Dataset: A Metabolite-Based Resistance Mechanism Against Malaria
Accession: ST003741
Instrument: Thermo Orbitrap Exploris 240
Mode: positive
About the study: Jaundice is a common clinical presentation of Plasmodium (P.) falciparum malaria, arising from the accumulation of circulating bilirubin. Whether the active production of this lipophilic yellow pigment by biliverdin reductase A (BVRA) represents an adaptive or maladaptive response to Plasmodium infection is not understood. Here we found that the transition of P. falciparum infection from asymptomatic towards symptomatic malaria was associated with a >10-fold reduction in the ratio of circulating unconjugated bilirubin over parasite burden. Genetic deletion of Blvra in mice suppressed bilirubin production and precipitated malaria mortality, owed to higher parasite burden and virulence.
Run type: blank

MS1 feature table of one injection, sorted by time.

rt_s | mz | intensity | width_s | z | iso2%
148 | 330.2271 | 9.9e3 | 13 | - | -
148 | 112.0503 | 9.8e3 | 7 | - | -
148 | 524.8617 | 9.7e3 | 13 | - | -
149 | 192.1545 | 1.2e5 | 4 | - | -
149 | 171.1376 | 2.0e4 | 282 | - | -
149 | 112.0177 | 1.4e4 | 33 | - | -
149 | 686.1997 | 1.0e4 | 14 | - | -
149 | 601.4697 | 9.7e3 | 6 | - | -
150 | 721.5052 | 2.5e4 | 162 | - | -
150 | 296.2579 | 2.1e4 | 257 | - | -
150 | 293.1904 | 1.4e4 | 21 | - | -
150 | 833.2389 | 1.1e4 | 19 | - | -
150 | 421.3345 | 9.6e3 | 31 | - | -
151 | 760.2183 | 1.6e4 | 219 | - | -
151 | 365.3448 | 9.9e3 | 133 | - | -
152 | 223.2164 | 1.1e4 | 12 | - | -
152 | 109.1009 | 1.0e4 | 5 | - | -
152 | 299.1823 | 1.0e4 | 9 | - | -
152 | 332.3432 | 1.9e4 | 19 | - | -
152 | 297.2895 | 1.1e4 | 209 | - | -
153 | 246.2059 | 4.9e4 | 15 | 1 | -
153 | 202.9732 | 1.2e4 | 8 | - | -
153 | 123.9404 | 1.2e4 | 12 | - | -
153 | 195.1852 | 1.1e4 | 13 | - | -
154 | 179.0925 | 2.8e4 | 6 | - | -
154 | 84.0635 | 1.8e4 | 57 | - | -
154 | 166.0971 | 1.4e4 | 26 | - | -
155 | 137.0455 | 5.2e4 | 14 | - | -
156 | 124.0866 | 1.2e5 | 4 | - | -
156 | 87.0914 | 1.0e5 | 4 | - | -
156 | 131.0812 | 6.3e4 | 4 | - | -
156 | 162.1293 | 4.9e4 | 14 | - | -
156 | 126.1023 | 4.6e4 | 4 | - | -
156 | 81.0445 | 4.5e4 | 4 | - | -
156 | 161.1329 | 1.1e4 | 11 | - | -
157 | 358.2065 | 1.6e4 | 298 | - | -
157 | 392.3726 | 1.1e4 | 25 | - | -
157 | 281.1953 | 1.1e4 | 25 | - | -
157 | 498.3992 | 1.0e4 | 238 | - | -
158 | 119.1194 | 1.2e4 | 8 | - | -
